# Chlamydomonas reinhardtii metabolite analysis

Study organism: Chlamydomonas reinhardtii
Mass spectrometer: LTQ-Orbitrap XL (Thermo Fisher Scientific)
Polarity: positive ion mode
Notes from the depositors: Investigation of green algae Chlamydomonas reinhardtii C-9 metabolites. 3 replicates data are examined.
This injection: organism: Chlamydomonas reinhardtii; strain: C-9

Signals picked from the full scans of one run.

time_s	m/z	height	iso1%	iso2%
1643	1360.760	6.0e4	-	-
1643	235.188	5.7e4	-	-
1643	1084.441	4.0e4	-	-
1643	196.100	3.2e4	-	-
1645	489.114	6.0e4	-	-
1645	810.941	5.5e4	-	-
1648	421.126	1.6e5	14	-
1648	320.079	1.3e5	-	-
1648	200.072	1.1e5	-	-
1648	529.114	1.0e5	-	-
1648	254.064	6.4e4	-	-
1648	254.074	6.1e4	-	-
1648	810.888	5.3e4	54	-
1648	810.959	4.2e4	-	-
1648	499.069	3.2e4	-	-
1648	280.526	3.1e4	-	-
1651	746.050	9.6e4	100	-
1651	201.077	4.8e4	-	-
1651	281.030	4.7e4	-	-
1651	551.097	4.6e4	-	-
1651	829.282	4.0e4	-	-
1651	410.214	3.0e4	-	-
1654	153.095	1.4e5	-	-
1654	818.914	4.7e4	-	-
1658	559.789	1.4e5	77	-
1658	761.301	1.3e5	74	-
1658	171.082	4.4e4	-	-
1661	560.040	1.6e5	-	-
1661	160.084	1.3e5	13	-
1661	225.559	6.4e4	-	-
1661	150.569	4.4e4	-	-
1661	1104.706	4.2e4	-	-
1661	1521.594	3.5e4	105	-
1661	772.292	3.3e4	-	-
1664	303.177	1.8e5	10	19
1664	275.171	1.3e5	-	-
1664	703.787	1.1e5	64	-
1664	1361.261	8.2e4	-	-
1664	175.119	8.0e4	-	-
1664	235.174	7.0e4	-	-
1664	319.161	4.5e4	-	-
1664	266.232	4.3e4	-	-
1664	448.896	4.3e4	65	-
1664	1428.549	4.2e4	-	-
1664	829.389	3.4e4	-	-
1667	289.162	6.4e4	-	-
1667	560.541	4.7e4	-	-
1667	637.766	4.1e4	-	-
1667	1538.609	3.9e4	-	-
1667	172.582	3.2e4	-	-
1670	802.935	3.6e4	-	-
1670	240.134	3.1e4	-	-
1673	803.186	3.6e4	-	-
1673	731.367	3.3e4	-	-
1673	272.135	3.2e4	-	-
1673	439.597	3.1e4	-	-
1676	235.185	8.5e4	-	-
1676	235.175	7.8e4	-	-
1676	810.441	7.1e4	40	-
1676	553.930	6.5e4	-	-
1676	433.256	3.4e4	-	-
1676	376.026	3.0e4	-	-
1679	558.919	1.4e5	-	-
1679	810.380	5.7e4	94	-
1679	235.169	3.5e4	-	-
1682	150.076	6.5e4	-	-
1686	261.156	9.7e4	-	-
1686	151.035	8.7e4	-	-
1686	874.444	5.0e4	-	-
1686	432.922	3.9e4	-	-
1686	235.169	3.3e4	-	-
1689	175.090	1.5e5	-	-
1689	220.166	7.3e4	-	-
1689	570.827	4.7e4	-	-
1689	164.074	4.3e4	-	-
1692	160.090	8.2e4	-	-
1692	578.311	7.0e4	-	-
1692	180.603	4.3e4	-	-
1692	189.093	3.1e4	-	-
1695	415.699	7.7e4	-	-
1695	420.884	3.7e4	-	-
1698	173.595	5.7e4	-	-
1698	860.288	4.8e4	-	-
1702	865.243	1.6e5	28	-
1702	843.261	1.5e5	39	-
1702	166.600	9.2e4	-	-
1702	874.946	5.0e4	-	-
1702	419.692	4.6e4	-	-
1702	258.624	4.6e4	-	-
1702	562.640	3.6e4	84	-
1705	534.252	1.0e5	20	-
1705	419.441	7.7e4	-	-
1705	878.440	4.3e4	-	-
1705	449.094	4.1e4	-	-
1708	596.171	1.2e5	60	-
1708	588.182	1.0e5	62	-
1708	551.351	7.8e4	66	-
1708	1386.605	7.2e4	132	-
1708	615.404	7.1e4	-	-
1708	1135.377	5.9e4	53	-
1708	1206.299	4.8e4	64	-
1708	225.132	3.0e4	-	-
1711	186.060	1.8e5	-	-
1711	545.310	8.9e4	77	-
1711	1243.357	4.9e4	-	-
1711	521.948	4.1e4	62	-
1711	973.325	3.5e4	-	-
1714	419.227	3.3e4	-	-
1718	200.996	8.3e4	-	-
1721	158.964	1.3e5	18	-
1721	226.951	8.6e4	-	-
1721	810.440	7.6e4	-	-
1721	159.592	6.4e4	-	-
1721	708.355	4.2e4	-	-
1721	866.892	4.0e4	-	-
1721	1164.404	3.6e4	44	-
1724	1392.551	8.1e4	57	-
1724	209.946	7.6e4	-	-
1724	285.165	6.7e4	-	-
1724	531.769	6.4e4	-	-
1724	483.268	3.7e4	-	-
1727	1714.677	3.8e4	84	-
1727	347.087	3.8e4	-	-
1730	531.518	5.4e4	-	-
1730	857.842	4.3e4	-	-
1730	708.690	3.7e4	-	-
1733	163.600	5.4e4	-	-
1737	1538.609	7.1e4	60	40
1737	217.474	3.8e4	-	-
1740	532.020	4.9e4	-	-
1740	1233.354	4.3e4	-	-
1740	769.808	4.2e4	48	-
1740	235.171	3.3e4	-	-
1746	217.139	8.0e4	-	-
1746	866.390	2.9e4	-	-
1749	415.197	1.7e5	-	-
1749	810.880	4.6e4	-	-
1749	174.598	3.0e4	-	-
1752	541.615	1.0e5	-	-
1752	210.116	4.9e4	-	-
1756	693.338	6.0e4	91	-
1756	317.077	5.1e4	-	-
1756	1291.141	4.6e4	-	-
1756	683.354	3.4e4	-	-
1756	208.118	3.3e4	-	-
1759	150.076	5.8e4	-	-
1759	1081.554	4.0e4	-	-
1759	1086.556	3.4e4	-	-
1762	419.190	1.1e5	-	-
1762	282.221	5.4e4	-	-
1762	405.215	4.6e4	64	-
1762	411.704	3.9e4	-	-
1762	447.532	3.3e4	-	-
1765	339.209	7.3e4	43	-
1765	282.580	4.3e4	-	-
1765	789.030	3.5e4	106	-
1765	240.180	3.2e4	-	-
1768	648.990	7.6e4	67	-
1768	236.939	5.0e4	-	-
1768	578.813	4.3e4	-	-
1768	535.270	3.5e4	-	-
1775	524.267	6.2e4	78	-
1775	176.972	4.6e4	-	-
1775	814.988	4.6e4	-	-
1775	838.925	4.2e4	-	-
1778	988.533	1.2e5	-	-
1778	987.864	1.2e5	60	-
1781	685.183	1.4e5	61	-
1781	938.779	3.9e4	108	-
1784	741.150	1.8e5	121	-
1784	173.078	7.5e4	-	-
1784	235.175	7.2e4	-	-
1784	1467.632	4.9e4	110	-
1784	189.549	4.0e4	-	-
1784	1368.352	3.2e4	-	-
1787	988.199	1.6e5	20	-
1787	669.208	9.2e4	64	-
1787	972.139	5.9e4	-	-
1787	677.197	5.6e4	61	-
1787	558.249	4.2e4	-	-
1787	837.374	3.6e4	56	-
1787	195.123	3.2e4	-	-
1787	1405.411	3.0e4	-	-
1790	575.264	4.0e4	-	-
1790	323.187	3.8e4	-	-
1794	215.794	6.6e4	-	-
1794	575.515	5.0e4	-	-
1794	1475.733	4.4e4	-	-
1797	632.592	1.5e5	-	-
1797	172.153	7.6e4	-	-
1797	816.985	4.1e4	-	-
1797	176.013	3.2e4	-	-
1797	235.172	3.0e4	-	-
1800	1700.662	1.4e5	78	35
1800	850.835	1.2e5	69	-
1800	861.826	7.2e4	85	-
1800	810.381	5.6e4	84	-
1800	680.224	4.1e4	-	-
1800	766.683	3.9e4	93	-
1800	1491.151	3.7e4	-	-
1800	599.282	3.3e4	89	-
1803	745.912	7.3e4	-	-
1803	971.939	4.9e4	-	-
1803	971.737	4.4e4	-	-
1803	575.765	4.1e4	-	-
1803	1395.408	3.6e4	-	-
1803	972.339	3.1e4	-	-
1803	872.485	3.0e4	-	-
1803	528.999	3.0e4	-	-
1806	872.084	4.9e4	-	-
1810	164.092	1.1e5	-	-
1810	632.341	9.5e4	39	-
1810	1117.863	7.2e4	-	-
1810	633.094	6.5e4	-	-
1810	257.162	5.5e4	-	-
1810	872.285	4.8e4	-	-
1810	1147.904	2.9e4	-	-
1813	1118.615	1.9e5	-	-
1813	202.064	7.3e4	-	-
1813	842.786	7.2e4	129	-
1813	1119.116	5.8e4	-	-
1813	806.719	3.8e4	-	-
1813	528.748	3.7e4	-	-
1813	746.413	3.4e4	-	-
1813	1291.893	3.4e4	-	-
1813	201.008	3.2e4	-	-
1816	401.106	1.5e5	-	-
1816	562.943	1.0e5	69	-
1816	746.079	7.5e4	-	-
1816	150.076	7.3e4	-	-
1816	895.895	3.5e4	-	-
1819	632.843	1.1e5	-	-
1819	396.565	3.7e4	-	-
1819	934.107	3.4e4	134	-
1822	871.883	4.4e4	-	-
1822	1490.483	3.7e4	67	-
1822	1490.816	3.7e4	-	-
1822	1529.535	3.2e4	-	-
1825	894.491	1.6e5	-	-
1825	895.494	1.6e5	-	-
1825	1118.114	1.5e5	-	-
1825	1118.865	1.3e5	-	-
1825	415.448	1.3e5	-	-
1825	745.744	5.3e4	-	-
1825	534.749	3.5e4	-	-
1825	1147.681	3.1e4	-	-
1829	886.684	2.0e5	-	-
1829	558.585	1.6e5	-	-
1829	886.884	1.4e5	-	-
1829	1107.853	1.1e5	-	-
1829	887.085	7.8e4	-	-
1829	886.082	7.5e4	-	-
1829	570.325	6.6e4	-	-
1829	185.735	6.5e4	-	-
1829	931.861	6.4e4	-	-
1829	396.231	5.6e4	-	-
1829	261.491	3.8e4	-	-
1829	887.285	3.7e4	-	-
1829	399.000	3.4e4	-	-
1832	197.099	1.2e5	-	-
1832	185.067	1.2e5	-	-
1832	195.070	1.2e5	30	-
1832	278.099	7.2e4	-	-
1832	1066.285	5.8e4	-	-
1832	308.091	5.4e4	-	-
1832	1863.718	4.4e4	-	-
1832	932.363	3.2e4	-	-
1835	1107.602	7.3e4	109	-
1835	451.990	3.9e4	-	-
1835	200.068	3.0e4	-	-
1838	886.283	1.9e5	-	-
1838	397.132	6.7e4	-	-
1838	199.131	6.4e4	-	-
1838	1108.354	5.4e4	-	-
1838	451.739	5.3e4	-	-
1838	738.904	4.3e4	-	-
1838	628.900	3.4e4	-	-
1838	942.847	3.3e4	104	-
1838	1107.351	3.3e4	-	-
1841	559.252	1.7e5	85	-
1841	185.983	1.3e5	-	-
1841	200.996	8.8e4	-	-
1841	232.170	8.7e4	-	-
1841	174.957	4.3e4	-	-
1841	159.969	3.2e4	-	-
1844	188.978	1.4e5	-	-
1844	767.210	7.4e4	-	-
1844	579.311	6.9e4	-	-
1844	189.980	6.2e4	-	-
1844	419.691	6.0e4	-	-
1844	290.074	5.4e4	-	-
1844	226.012	5.0e4	-	-
1844	191.978	2.9e4	-	-
1846	296.965	1.1e5	-	-
1846	180.990	5.6e4	-	-
1846	549.604	5.5e4	-	-
1846	899.286	5.1e4	-	-
1846	891.279	4.6e4	-	-
1846	766.210	3.9e4	55	-
1846	605.329	3.6e4	-	-
1846	154.990	3.5e4	-	-
1849	586.263	1.6e5	-	-
1849	283.026	1.4e5	25	32
1849	248.157	1.3e5	-	-
1849	1477.494	1.1e5	60	-
1849	563.836	1.0e5	-	-
1849	207.985	8.4e4	-	-
1849	156.014	8.3e4	-	-
1849	845.404	7.8e4	55	-
1849	174.512	6.8e4	-	-
1849	571.261	6.8e4	66	-
1849	586.930	6.6e4	-	-
1849	1294.013	5.2e4	-	-
1849	435.167	5.1e4	-	-
1849	210.072	5.1e4	-	-
1849	416.695	3.6e4	-	-
1851	187.056	1.9e5	-	-
1851	784.223	1.4e5	68	-
1851	197.041	1.3e5	-	-
1851	311.970	1.2e5	-	-
1851	243.997	1.2e5	-	-
1851	523.151	7.7e4	59	-
1851	197.990	6.9e4	-	-
1851	215.993	5.1e4	-	-
1851	313.968	4.8e4	-	-
1851	749.740	4.4e4	-	-
1851	182.962	4.2e4	-	-
1851	339.967	3.9e4	-	-
1851	257.027	3.6e4	-	-
1854	770.748	7.5e4	84	-
1854	312.971	5.0e4	-	-
1854	183.518	4.7e4	-	-
1854	269.011	4.5e4	-	-
1854	608.921	4.5e4	-	-
1854	244.947	4.0e4	-	-
1857	585.929	1.3e5	-	-
1857	152.033	1.1e5	-	-
1857	337.969	1.1e5	-	-
1857	854.811	6.0e4	-	-
1857	605.830	4.1e4	-	-
1857	151.028	4.0e4	-	-
1857	570.210	3.9e4	-	-
1857	416.946	3.7e4	-	-
1857	742.732	3.6e4	-	-
1857	316.987	3.2e4	-	-
1857	1294.514	3.0e4	-	-
1860	243.000	8.4e4	-	-
1860	1148.015	5.0e4	-	-
1860	891.077	4.9e4	-	-
1860	165.513	3.5e4	-	-
1860	790.218	3.1e4	-	-
1860	577.262	3.1e4	166	-
1862	432.627	1.9e5	56	-
1862	1291.392	1.3e5	-	-
1862	632.341	4.0e4	-	-
1862	289.984	3.3e4	-	-
1862	555.590	3.3e4	-	-
1862	427.156	3.2e4	-	-
1865	570.593	9.3e4	-	-
1865	586.596	8.8e4	-	-
1865	151.030	8.1e4	-	-
1865	899.487	6.2e4	-	-
1865	319.190	5.7e4	-	-
1865	890.877	5.6e4	-	-
1865	378.044	5.5e4	-	-
1865	1033.413	5.5e4	-	-
1865	192.094	4.3e4	-	-
1865	609.257	4.3e4	-	-
1865	428.447	3.6e4	-	-
1865	619.326	3.5e4	-	-
1865	570.544	3.3e4	-	-
1868	151.039	1.3e5	-	-
1868	151.042	9.3e4	-	-
1868	151.041	7.7e4	-	-
1868	217.989	7.1e4	-	-
1868	309.974	7.1e4	-	-
1868	451.739	5.3e4	-	-
1868	845.934	3.1e4	-	-
1868	203.007	3.1e4	-	-
1868	235.192	3.1e4	-	-
1870	272.942	2.0e5	13	-
1870	844.402	1.5e5	-	-
1870	161.029	1.4e5	-	-
1870	164.092	9.6e4	-	-
1870	739.071	5.6e4	-	-
1870	1148.238	5.2e4	-	-
1870	306.957	4.9e4	-	-
1870	1294.263	4.8e4	-	-
1870	1294.388	4.8e4	-	-
1870	587.263	3.7e4	-	-
1870	267.929	3.2e4	-	-
1873	151.040	6.8e4	-	-
1873	1150.457	6.5e4	-	-
1873	150.076	4.0e4	-	-
1873	231.108	4.0e4	-	-
1873	1150.345	3.8e4	-	-
1873	1033.114	3.6e4	-	-
1873	239.966	3.3e4	-	-
1873	417.196	3.3e4	-	-
1876	570.927	8.4e4	-	-
